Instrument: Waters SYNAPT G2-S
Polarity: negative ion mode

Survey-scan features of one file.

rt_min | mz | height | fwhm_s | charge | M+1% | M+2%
6.89 | 650.258 | 1.1e4 | 5 | 1 | 38 | -
6.89 | 718.244 | 7.9e3 | 4 | - | - | -
6.89 | 786.232 | 4.2e3 | 4 | 1 | 35 | -
6.89 | 854.219 | 2.1e3 | 3 | - | - | -
6.91 | 285.076 | 2.5e3 | 4 | - | - | -
6.96 | 542.278 | 1.9e3 | 5 | 1 | 36 | -
6.99 | 510.251 | 3.8e3 | 4 | 1 | 15 | -
7.12 | 165.979 | 5.9e5 | 5 | 1 | 6 | 6
7.12 | 354.947 | 3.8e4 | 5 | 1 | 14 | 15
7.12 | 555.870 | 2.4e4 | 5 | 1 | 26 | 63
7.12 | 134.007 | 1.7e4 | 6 | 1 | 8 | 4
7.12 | 394.886 | 8.5e3 | 10 | 1 | 20 | 63
7.12 | 559.863 | 3.8e3 | 5 | 1 | 27 | -
7.12 | 487.236 | 3.4e3 | 6 | 1 | 25 | -
7.12 | 295.936 | 1.9e3 | 5 | - | - | -
7.17 | 181.974 | 5.9e3 | 8 | 1 | 10 | 11
7.17 | 150.002 | 4.4e3 | 8 | 1 | 8 | -
7.32 | 498.289 | 4.5e5 | 4 | 1 | 25 | 7
7.32 | 566.276 | 4.9e4 | 5 | 1 | 28 | 9
7.32 | 634.262 | 8.5e3 | 5 | 1 | 20 | 8
7.32 | 702.250 | 5.9e3 | 5 | 1 | 31 | -
7.32 | 770.236 | 3.2e3 | 5 | 1 | 38 | -
7.32 | 215.129 | 2.0e3 | 7 | - | - | -
7.32 | 237.111 | 1.9e3 | 4 | - | - | -
7.47 | 242.176 | 7.8e3 | 4 | - | - | -
7.47 | 264.158 | 1.7e3 | 4 | - | - | -
7.51 | 540.299 | 1.8e4 | 6 | 1 | 33 | -
7.51 | 608.286 | 2.6e3 | 6 | 1 | 38 | -
7.55 | 614.206 | 3.0e3 | 11 | 1 | 33 | -
7.55 | 920.553 | 2.6e3 | 7 | 1 | 62 | 32
7.57 | 295.608 | 2.1e4 | 12 | 2 | 29 | -
7.60 | 329.233 | 3.3e3 | 5 | - | - | -
7.67 | 407.280 | 3.4e5 | 5 | 1 | 21 | 3
7.67 | 464.301 | 2.6e5 | 5 | 1 | 23 | 3
7.67 | 532.288 | 4.5e4 | 5 | 1 | 23 | -
7.67 | 447.133 | 1.9e4 | 5 | 1 | 18 | 4
7.67 | 600.274 | 1.0e4 | 5 | - | - | -
7.67 | 537.237 | 3.1e3 | 6 | - | - | -
7.67 | 920.554 | 3.0e3 | 5 | 1 | 67 | 28
7.67 | 605.225 | 2.0e3 | 5 | 1 | 34 | -
7.67 | 673.212 | 1.7e3 | 5 | - | - | -
7.67 | 515.120 | 1.6e3 | 5 | - | - | -
7.75 | 407.280 | 3.3e5 | 4 | - | - | -
7.75 | 475.267 | 1.2e5 | 4 | 1 | 23 | 4
7.75 | 453.285 | 4.6e4 | 4 | 1 | 23 | 4
7.75 | 543.254 | 2.3e4 | 4 | 1 | 30 | -
7.75 | 837.547 | 1.6e4 | 4 | 1 | 47 | 16
7.75 | 611.241 | 1.2e4 | 4 | 1 | 33 | -
7.75 | 815.565 | 1.1e4 | 5 | 1 | 51 | 10
7.75 | 679.228 | 6.0e3 | 9 | - | - | -
7.75 | 905.534 | 4.3e3 | 5 | - | - | -
7.75 | 405.263 | 2.8e3 | 4 | 1 | 26 | -
7.75 | 747.215 | 2.7e3 | 9 | 1 | 32 | -
7.75 | 503.267 | 2.5e3 | 4 | - | - | -
7.75 | 973.522 | 2.4e3 | 7 | 1 | 66 | 17
7.75 | 467.237 | 1.6e3 | 10 | - | - | -
7.79 | 480.278 | 3.6e3 | 4 | 1 | 32 | -
7.82 | 752.196 | 3.0e3 | 14 | - | - | -
7.82 | 299.092 | 1.9e3 | 8 | - | - | -
7.82 | 685.212 | 1.7e3 | 12 | 1 | 44 | -
7.86 | 407.280 | 4.1e5 | 4 | 1 | 21 | 3
7.86 | 296.617 | 3.1e5 | 13 | 2 | 28 | -
7.86 | 475.267 | 1.2e5 | 4 | 1 | 23 | 4
7.86 | 616.222 | 4.0e4 | 13 | 1 | 26 | 14
7.86 | 453.285 | 3.4e4 | 4 | 1 | 24 | -
7.86 | 543.254 | 2.2e4 | 4 | 1 | 28 | 6
7.86 | 837.547 | 1.3e4 | 4 | 1 | 50 | -
7.86 | 611.240 | 1.2e4 | 5 | 1 | 29 | 6
7.86 | 679.229 | 5.2e3 | 5 | 1 | 37 | -
7.86 | 465.238 | 3.7e3 | 4 | - | - | -
7.86 | 537.237 | 3.4e3 | 5 | - | - | -
7.86 | 503.266 | 2.8e3 | 7 | - | - | -
7.87 | 496.273 | 8.2e3 | 12 | 1 | 27 | 13
7.87 | 514.283 | 3.6e3 | 14 | 1 | 34 | 10
7.90 | 594.240 | 6.7e3 | 13 | 1 | 29 | 21
7.90 | 684.209 | 5.1e3 | 13 | - | - | -
7.90 | 820.183 | 1.8e3 | 13 | - | - | -
7.95 | 315.137 | 9.9e3 | 5 | 1 | 13 | -
7.97 | 482.294 | 5.2e5 | 4 | 1 | 24 | 6
7.97 | 550.281 | 4.0e4 | 4 | 1 | 28 | 11
7.97 | 618.269 | 5.6e3 | 4 | - | - | -
7.97 | 686.254 | 3.6e3 | 4 | 1 | 42 | -
7.97 | 754.243 | 2.2e3 | 4 | 1 | 41 | -
7.97 | 987.573 | 1.8e3 | 4 | - | - | -
8.04 | 293.179 | 1.2e4 | 6 | 1 | 18 | -
8.10 | 441.225 | 1.9e3 | 21 | 1 | 23 | -
8.14 | 269.130 | 1.6e3 | 16 | - | - | -
8.15 | 284.965 | 2.0e3 | 5 | - | - | -
8.20 | 395.310 | 7.9e3 | 4 | - | - | -
8.20 | 463.297 | 3.9e3 | 4 | - | - | -
8.22 | 251.132 | 6.0e3 | 6 | 1 | 10 | -
8.22 | 301.071 | 2.1e3 | 5 | - | - | -
8.22 | 523.228 | 1.7e3 | 17 | - | - | -
8.28 | 411.305 | 2.0e6 | 5 | 1 | 23 | 3
8.28 | 407.280 | 2.7e5 | 3 | 1 | 20 | 3
8.28 | 479.292 | 1.5e5 | 5 | 1 | 23 | -
8.28 | 410.298 | 2.7e4 | 3 | - | - | -
8.28 | 547.279 | 2.1e4 | 7 | 1 | 29 | -
8.28 | 551.222 | 1.8e4 | 3 | 1 | 39 | -
8.28 | 913.584 | 1.4e4 | 7 | - | - | -
8.28 | 457.310 | 1.0e4 | 3 | - | - | -
8.28 | 615.266 | 8.9e3 | 7 | - | - | -
8.28 | 909.557 | 4.6e3 | 5 | - | - | -
8.28 | 837.546 | 3.5e3 | 5 | 1 | 53 | -
8.28 | 471.261 | 2.7e3 | 6 | - | - | -
8.28 | 453.282 | 2.4e3 | 7 | - | - | -
8.30 | 475.266 | 2.3e4 | 4 | 1 | 32 | 6
8.30 | 543.254 | 4.6e3 | 4 | - | - | -
8.30 | 547.197 | 2.9e3 | 4 | - | - | -
8.34 | 904.558 | 3.0e4 | 6 | 1 | 48 | 18
8.34 | 617.293 | 7.5e3 | 11 | 1 | 25 | 54
8.34 | 972.544 | 2.7e3 | 4 | - | - | -
8.35 | 448.306 | 3.3e5 | 4 | 1 | 23 | -
8.35 | 516.293 | 4.8e4 | 4 | - | - | -
8.35 | 548.231 | 8.2e3 | 3 | 1 | 47 | -
8.35 | 589.227 | 2.7e3 | 3 | - | - | -
8.37 | 882.596 | 6.2e3 | 3 | 1 | 30 | -
8.37 | 667.259 | 2.5e3 | 4 | 1 | 33 | -
8.37 | 455.267 | 2.0e3 | 4 | - | - | -
8.37 | 524.277 | 1.7e3 | 24 | - | - | -
8.39 | 395.310 | 1.2e6 | 4 | 1 | 22 | 3
8.39 | 391.285 | 1.8e5 | 4 | 1 | 21 | -
8.39 | 463.297 | 1.6e5 | 4 | 1 | 23 | 5
8.39 | 441.315 | 7.1e4 | 4 | 1 | 24 | -
8.39 | 813.607 | 6.8e4 | 3 | - | - | -
8.39 | 459.272 | 2.2e4 | 4 | 1 | 25 | -
8.39 | 531.284 | 1.6e4 | 4 | 1 | 26 | 6
8.39 | 535.227 | 1.5e4 | 4 | 1 | 37 | -
8.39 | 437.290 | 9.9e3 | 4 | - | - | -
8.39 | 394.303 | 6.2e3 | 4 | - | - | -
8.39 | 599.272 | 5.2e3 | 4 | 1 | 37 | -
8.39 | 495.234 | 4.4e3 | 4 | - | - | -
8.39 | 500.277 | 4.1e3 | 35 | - | - | -
8.39 | 491.297 | 4.0e3 | 4 | - | - | -
8.39 | 950.585 | 2.6e3 | 3 | 1 | 41 | -
8.39 | 603.214 | 2.1e3 | 6 | - | - | -
8.39 | 507.323 | 1.7e3 | 3 | - | - | -
8.40 | 527.259 | 3.5e3 | 5 | 1 | 38 | -
8.42 | 455.240 | 1.9e4 | 20 | 1 | 20 | 4
8.45 | 261.067 | 7.6e3 | 4 | - | - | -
8.47 | 112.986 | 2.7e3 | 20 | - | - | -
8.47 | 307.158 | 2.5e3 | 6 | - | - | -
8.47 | 621.301 | 2.0e3 | 37 | - | - | -
8.48 | 295.158 | 4.9e3 | 5 | 1 | 16 | -
8.48 | 174.956 | 2.4e3 | 23 | - | - | -
8.50 | 467.240 | 3.7e3 | 12 | - | - | -
8.52 | 165.979 | 7.2e4 | 10 | 1 | 7 | 7
8.52 | 394.886 | 4.3e3 | 12 | 1 | 16 | 57
8.52 | 134.007 | 3.0e3 | 11 | - | - | -
8.52 | 643.308 | 1.6e3 | 9 | 1 | 39 | -
8.54 | 236.105 | 1.4e4 | 4 | - | - | -
8.54 | 221.154 | 1.2e4 | 4 | - | - | -
8.54 | 293.176 | 9.9e3 | 4 | 1 | 22 | -
8.54 | 361.162 | 8.2e3 | 4 | - | - | -
8.54 | 747.391 | 2.0e3 | 8 | 1 | 48 | -
8.57 | 265.147 | 1.6e5 | 7 | 1 | 10 | 3
8.57 | 631.308 | 8.8e3 | 20 | 1 | 34 | 9
8.57 | 333.135 | 5.6e3 | 5 | 1 | 15 | -
8.57 | 405.064 | 2.4e3 | 7 | - | - | -
8.60 | 439.245 | 1.1e4 | 14 | 1 | 22 | 6
8.63 | 481.256 | 4.9e3 | 40 | 1 | 29 | -
8.63 | 339.184 | 2.8e3 | 7 | 1 | 16 | -
8.65 | 469.256 | 3.3e4 | 19 | 1 | 23 | -
8.65 | 537.243 | 2.8e3 | 24 | 1 | 34 | -
8.67 | 297.152 | 6.7e3 | 13 | - | - | -
8.68 | 374.244 | 2.6e4 | 4 | 1 | 23 | -
8.68 | 395.309 | 5.8e3 | 4 | - | - | -
8.68 | 776.382 | 2.3e3 | 62 | 1 | 42 | -
8.70 | 387.285 | 2.6e3 | 4 | - | - | -
8.70 | 383.210 | 2.1e3 | 5 | - | - | -
8.72 | 321.210 | 1.1e4 | 5 | 1 | 15 | -
8.72 | 669.324 | 2.6e3 | 10 | 1 | 42 | -
8.74 | 452.277 | 1.2e4 | 19 | 1 | 26 | -
8.74 | 251.129 | 2.1e3 | 4 | - | - | -
8.83 | 309.174 | 2.6e4 | 5 | 1 | 16 | -
8.83 | 507.272 | 5.8e3 | 12 | 1 | 24 | -
8.85 | 585.339 | 2.0e3 | 9 | - | - | -
8.85 | 281.248 | 1.8e3 | 64 | - | - | -
8.89 | 714.314 | 2.2e3 | 11 | - | - | -
8.89 | 526.286 | 1.9e3 | 45 | 1 | 29 | -
8.90 | 116.928 | 2.3e4 | 108 | - | - | -
8.90 | 568.530 | 3.2e3 | 43 | - | - | -
8.90 | 99.926 | 2.9e3 | 108 | - | - | -
8.92 | 478.293 | 1.6e4 | 64 | - | - | -
8.92 | 279.163 | 1.3e4 | 7 | 1 | 12 | 6
8.92 | 117.929 | 2.6e3 | 108 | - | - | -
8.92 | 546.280 | 2.5e3 | 47 | - | - | -
8.92 | 495.271 | 2.3e3 | 21 | - | - | -
8.94 | 843.411 | 2.8e3 | 19 | 1 | 46 | -
8.94 | 542.308 | 2.6e3 | 4 | - | - | -
8.95 | 645.324 | 1.1e5 | 11 | 1 | 26 | 5
8.95 | 353.200 | 1.9e4 | 6 | 1 | 18 | -
8.95 | 713.310 | 6.1e3 | 14 | - | - | -
8.95 | 785.241 | 1.8e3 | 12 | 1 | 38 | -
8.95 | 745.249 | 1.6e3 | 10 | 1 | 47 | -
8.97 | 275.168 | 1.1e4 | 16 | 1 | 17 | 5
8.97 | 453.261 | 4.1e3 | 19 | 1 | 24 | -
9.00 | 859.686 | 1.7e3 | 57 | - | - | -
9.02 | 311.168 | 2.2e4 | 11 | 1 | 17 | 6
9.02 | 288.619 | 5.5e3 | 34 | 2 | 38 | -
